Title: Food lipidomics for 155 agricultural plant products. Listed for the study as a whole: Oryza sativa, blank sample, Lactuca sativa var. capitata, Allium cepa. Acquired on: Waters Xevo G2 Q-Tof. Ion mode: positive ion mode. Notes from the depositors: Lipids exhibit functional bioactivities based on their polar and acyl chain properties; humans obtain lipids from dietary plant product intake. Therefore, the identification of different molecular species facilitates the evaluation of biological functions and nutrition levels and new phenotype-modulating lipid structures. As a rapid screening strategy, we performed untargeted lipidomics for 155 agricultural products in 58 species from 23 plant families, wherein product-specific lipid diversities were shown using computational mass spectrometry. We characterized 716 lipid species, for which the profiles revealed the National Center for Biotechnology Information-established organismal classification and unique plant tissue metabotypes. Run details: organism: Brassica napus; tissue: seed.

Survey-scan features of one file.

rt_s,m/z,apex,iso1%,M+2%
766,399.3435,8.3e2,22,-
766,418.2487,6.6e2,-,-
766,164.9608,4.7e2,-,-
766,152.0701,4.6e2,-,-
766,207.1581,4.0e2,-,-
766,205.0773,3.8e2,-,-
766,198.1628,3.4e2,-,-
766,401.2221,3.2e2,-,-
767,171.1309,6.5e2,-,-
767,130.1564,5.0e2,-,-
767,228.2328,3.7e2,-,-
767,228.1944,1.1e3,-,-
767,195.1211,8.9e2,-,-
767,309.2249,6.9e2,-,-
767,413.2712,5.6e2,-,-
768,151.0962,7.8e2,-,-
768,198.1591,4.1e2,-,-
768,167.0320,4.4e2,-,-
768,205.0886,3.1e2,-,-
769,195.1257,6.9e2,-,-
769,103.1136,6.6e2,-,-
769,252.1867,3.4e2,-,-
769,371.3080,5.0e2,-,-
769,166.9592,4.1e2,-,-
769,182.1872,3.1e2,-,-
769,237.1714,5.1e2,-,-
769,427.3780,4.0e2,-,-
769,295.2124,3.4e2,-,-
769,267.1456,3.3e2,-,-
769,258.1138,3.1e2,-,-
770,392.2890,9.1e2,-,-
770,207.1611,3.4e2,-,-
770,413.2751,4.5e2,-,-
770,198.1619,3.9e2,-,-
771,177.0578,5.2e2,-,-
771,163.1345,3.2e2,-,-
771,228.1944,1.2e3,-,-
771,151.0930,6.7e2,-,-
771,103.1098,7.2e2,-,-
771,149.0254,6.3e2,-,-
771,427.3825,3.2e2,-,-
771,207.1569,5.1e2,-,-
772,119.0878,3.5e2,-,-
772,139.0416,6.5e2,-,-
772,111.0960,3.3e2,-,-
773,190.9578,1.9e3,-,-
773,195.1226,6.1e2,-,-
773,102.0920,4.3e2,-,-
773,111.0918,3.7e2,-,-
773,129.1026,1.5e3,-,-
773,193.1414,9.3e2,-,-
773,114.0921,5.5e2,-,-
773,159.0718,4.2e2,-,-
773,420.3263,3.9e2,-,-
773,179.1263,3.1e2,-,-
773,226.1835,3.1e2,-,-
774,187.1296,5.6e2,-,-
774,200.0632,5.2e2,-,-
774,309.2346,3.7e2,-,-
774,199.0018,3.8e2,-,-
775,139.9983,5.6e2,-,-
775,117.0918,3.6e2,-,-
776,119.0935,5.0e2,-,-
776,114.0862,4.3e2,-,-
776,194.1174,3.5e2,-,-
776,309.2282,3.1e2,-,-
776,151.0975,5.3e2,-,-
776,207.1596,4.4e2,-,-
776,163.1287,7.2e2,-,-
776,145.9865,5.4e2,-,-
776,125.9296,3.6e2,-,-
776,187.1241,3.1e2,-,-
777,391.2838,1.5e3,-,-
777,129.1005,1.0e3,-,-
777,139.0453,5.3e2,-,-
777,156.1120,4.3e2,-,-
777,419.3097,3.8e2,-,-
777,228.1957,7.1e2,-,-
777,171.1303,4.6e2,-,-
778,153.1284,3.4e2,-,-
778,251.1826,9.5e2,-,-
779,392.2797,4.3e2,-,-
779,140.0035,4.4e2,-,-
779,111.0934,4.4e2,-,-
779,198.9998,4.1e2,-,-
779,151.0957,5.1e2,-,-
779,181.0288,3.3e2,-,-
780,219.0958,8.0e2,-,-
780,105.9571,4.5e2,-,-
780,193.1410,6.9e2,-,-
780,418.2507,4.3e2,-,-
780,237.1678,3.3e2,-,-
780,186.0450,9.9e2,-,-
780,117.0891,3.6e2,-,-
780,200.0598,8.7e2,-,-
780,251.1931,5.6e2,26,-
780,114.0895,5.4e2,-,-
781,125.9854,3.5e2,-,-
781,207.1597,3.1e2,-,-
781,103.1148,3.9e2,-,-
782,251.1863,8.8e2,-,-
782,391.2855,7.2e2,-,-
782,121.1168,4.1e2,-,-
782,205.0741,3.8e2,-,-
783,207.1536,4.1e2,-,-
783,195.1179,3.7e2,-,-
783,139.0401,3.4e2,-,-
783,145.9847,8.6e2,-,-
784,125.9858,5.1e2,-,-
784,159.0328,3.2e2,-,-
785,164.9586,4.0e2,-,-
785,157.1382,3.8e2,-,-
786,139.0440,3.5e2,-,-
786,121.1267,4.5e2,-,-
786,139.0484,3.5e2,-,-
787,195.1255,3.3e2,-,-
788,164.0120,6.2e2,-,-
788,207.1530,4.8e2,-,-
788,163.1309,3.1e2,-,-
789,251.1812,1.0e3,-,-
789,193.1438,5.4e2,-,-
789,258.1168,4.2e2,-,-
790,167.0120,6.3e2,-,-
790,200.0563,4.9e2,-,-
790,139.0379,3.6e2,-,-
790,103.9378,8.1e2,-,-
790,228.1978,6.8e2,-,-
791,139.0511,6.3e2,-,-
792,151.0979,5.6e2,-,-
792,163.1279,4.8e2,-,-
792,200.0618,4.6e2,-,-
792,166.9577,3.9e2,-,-
793,193.1459,5.5e2,-,-
793,181.0223,3.5e2,-,-
793,293.1929,3.3e2,-,-
793,237.1760,3.1e2,-,-
794,190.9611,1.6e3,-,-
794,171.1324,3.9e2,-,-
794,147.9837,1.4e3,-,-
795,156.1149,4.0e2,-,-
795,164.9655,3.7e2,-,-
795,251.1886,9.6e2,-,-
795,114.0905,5.4e2,-,-
796,164.0148,1.5e3,-,-
796,391.2795,6.4e2,-,-
796,228.1884,3.3e2,-,-
797,164.9572,3.8e2,-,-
797,267.1437,3.5e2,-,-
797,195.1235,3.4e2,-,-
799,166.0114,7.1e2,-,-
800,166.9609,3.4e2,-,-
801,144.9449,5.8e2,-,-
801,391.2872,7.3e2,-,-
802,119.0887,6.0e2,-,-
803,164.0130,1.2e3,-,-
803,145.0111,9.4e2,-,-
804,171.1494,1.8e3,-,-
804,164.9626,4.5e2,-,-
804,171.1320,3.7e2,-,-
804,194.1206,3.2e2,-,-
804,144.9596,1.1e3,-,-
805,237.1750,3.9e2,-,-
806,114.0942,4.6e2,-,-
806,215.0250,3.4e2,-,-
806,139.0511,3.4e2,-,-
810,228.1965,6.7e2,-,-
810,195.1236,5.3e2,-,-
810,245.0020,4.0e2,-,-
810,139.0390,3.5e2,-,-
811,258.1205,4.3e2,-,-
811,329.0000,3.3e2,-,-
812,119.0934,5.8e2,-,-
813,267.1438,3.2e2,-,-
814,114.0964,3.1e2,-,-
814,157.1268,4.0e2,-,-
816,139.0458,7.0e2,-,-
816,198.1609,3.1e2,-,-
818,155.9737,4.4e2,-,-
819,193.1445,8.6e2,-,-
820,258.1150,3.6e2,-,-
820,228.1928,7.6e2,-,-
821,391.2839,6.3e2,-,-
821,151.0996,5.5e2,-,-
822,193.1409,7.4e2,-,-
822,194.1198,3.6e2,-,-
822,119.0895,3.5e2,-,-
822,156.1135,3.4e2,-,-
823,171.1494,1.7e3,-,-
823,140.0027,4.1e2,-,-
823,139.0525,3.7e2,-,-
824,418.2525,3.5e2,-,-
824,139.0401,3.2e2,-,-
824,251.1810,8.5e2,-,-
824,117.0990,5.5e2,-,-
824,163.1306,3.5e2,-,-
826,170.1262,1.8e3,-,-
826,121.1227,4.2e2,-,-
826,195.1216,4.0e2,-,-
826,166.0094,3.6e2,-,-
826,144.9567,3.4e2,-,-
